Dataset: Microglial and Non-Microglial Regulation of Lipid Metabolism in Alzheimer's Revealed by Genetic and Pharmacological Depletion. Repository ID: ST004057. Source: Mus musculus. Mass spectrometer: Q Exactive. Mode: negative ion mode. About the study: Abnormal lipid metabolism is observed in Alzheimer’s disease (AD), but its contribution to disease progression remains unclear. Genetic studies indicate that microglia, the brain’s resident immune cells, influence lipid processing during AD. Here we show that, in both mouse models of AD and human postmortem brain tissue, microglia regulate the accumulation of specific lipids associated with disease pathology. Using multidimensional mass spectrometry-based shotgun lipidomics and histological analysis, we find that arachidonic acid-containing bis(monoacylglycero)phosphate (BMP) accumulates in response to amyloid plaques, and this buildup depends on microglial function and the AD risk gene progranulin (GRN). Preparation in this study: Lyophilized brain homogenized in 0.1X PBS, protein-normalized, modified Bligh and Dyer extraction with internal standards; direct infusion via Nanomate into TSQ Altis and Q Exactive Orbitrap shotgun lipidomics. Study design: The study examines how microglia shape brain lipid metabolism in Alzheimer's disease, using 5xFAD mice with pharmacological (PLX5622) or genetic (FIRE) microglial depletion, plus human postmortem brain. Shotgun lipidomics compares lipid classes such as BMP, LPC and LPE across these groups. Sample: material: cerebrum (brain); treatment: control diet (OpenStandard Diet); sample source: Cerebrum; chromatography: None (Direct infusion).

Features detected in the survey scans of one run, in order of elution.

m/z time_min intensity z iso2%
674.968 2.21 9.4e3 - -
800.541 2.21 9.0e3 - -
943.799 2.21 7.5e3 - -
590.968 2.21 7.1e3 - -
686.951 2.21 6.8e3 - -
809.515 2.21 6.8e3 - -
659.446 2.22 1.0e4 - -
802.389 2.23 9.8e3 - -
615.193 2.23 7.8e3 - -
940.926 2.25 8.2e3 - -
681.354 2.26 8.6e3 - -
777.561 2.26 7.1e3 - -
711.901 2.27 7.5e3 - -
599.377 2.28 9.9e3 - -
894.887 2.28 9.6e3 - -
863.431 2.28 9.2e3 - -
658.379 2.28 7.9e3 - -
683.469 2.28 7.6e3 - -
614.093 2.28 6.9e3 - -
789.394 2.28 1.0e4 - -
848.634 2.28 9.4e3 - -
802.956 2.29 1.1e4 - -
842.526 2.29 1.1e4 - -
586.494 2.31 1.1e4 - -
723.515 2.31 1.1e4 - -
824.958 2.32 1.0e4 - -
634.959 2.35 9.7e3 - -
624.970 2.36 1.0e4 - -
590.968 2.36 9.6e3 - -
704.959 2.36 8.9e3 - -
861.942 2.39 1.1e4 - -
613.393 2.39 1.0e4 - -
943.926 2.40 1.0e4 - -
702.962 2.41 1.1e4 - -
980.935 2.43 1.1e4 - -
877.936 2.43 9.7e3 - -
952.930 2.95 1.1e4 - -
890.950 2.96 1.1e4 - -
625.318 2.97 1.1e4 - -
694.356 2.97 1.1e4 - -
746.946 2.97 1.0e4 - -
606.887 3.04 1.0e4 - -
740.383 3.05 1.1e4 - -
587.305 3.06 1.1e4 - -
576.971 3.06 1.1e4 - -
573.107 3.06 1.1e4 - -
862.651 3.08 1.1e4 - -
822.944 3.08 1.0e4 - -
681.472 3.08 9.6e3 - -
613.233 3.10 1.1e4 - -
592.966 3.11 9.9e3 - -
820.948 3.13 1.1e4 - -
694.909 3.14 1.1e4 - -
615.192 3.15 1.1e4 - -
834.933 3.15 9.3e3 - -
606.887 3.16 1.1e4 - -
639.248 3.17 1.1e4 - -
583.164 3.18 8.8e3 - -
721.941 3.20 1.1e4 - -
944.938 3.20 9.8e3 - -
824.959 3.21 1.1e4 - -
891.640 3.21 9.4e3 - -
672.879 3.21 8.8e3 - -
821.854 3.21 8.5e3 - -
559.274 3.21 8.5e3 - -
583.258 3.22 1.0e4 - -
835.623 3.22 9.9e3 - -
690.963 3.23 1.1e4 - -
669.456 3.23 1.0e4 - -
822.926 3.23 8.9e3 - -
592.965 3.23 9.6e3 - -
640.966 3.27 1.0e4 - -
584.962 3.29 1.1e4 - -
692.957 3.29 1.0e4 - -
615.376 3.29 1.0e4 - -
754.957 3.29 9.7e3 - -
611.283 3.29 8.8e3 - -
587.953 3.29 8.2e3 - -
818.952 3.30 1.1e4 - -
557.149 3.30 1.1e4 - -
745.483 3.30 1.0e4 - -
613.269 3.30 1.0e4 - -
938.931 3.30 9.7e3 - -
877.938 3.30 7.7e3 - -
683.324 3.30 7.6e3 - -
613.233 3.30 8.7e3 - -
714.370 3.31 1.1e4 - -
844.891 3.31 9.8e3 - -
583.165 3.32 8.8e3 - -
724.965 3.32 7.2e3 - -
953.941 3.33 1.1e4 - -
574.974 3.34 1.1e4 - -
790.956 3.34 1.0e4 - -
571.258 3.34 1.0e4 - -
556.965 3.36 7.4e3 - -
551.246 3.37 1.1e4 - -
592.404 3.37 9.6e3 - -
573.180 3.37 9.2e3 - -
764.521 3.37 8.1e3 - -
584.432 3.37 7.8e3 - -
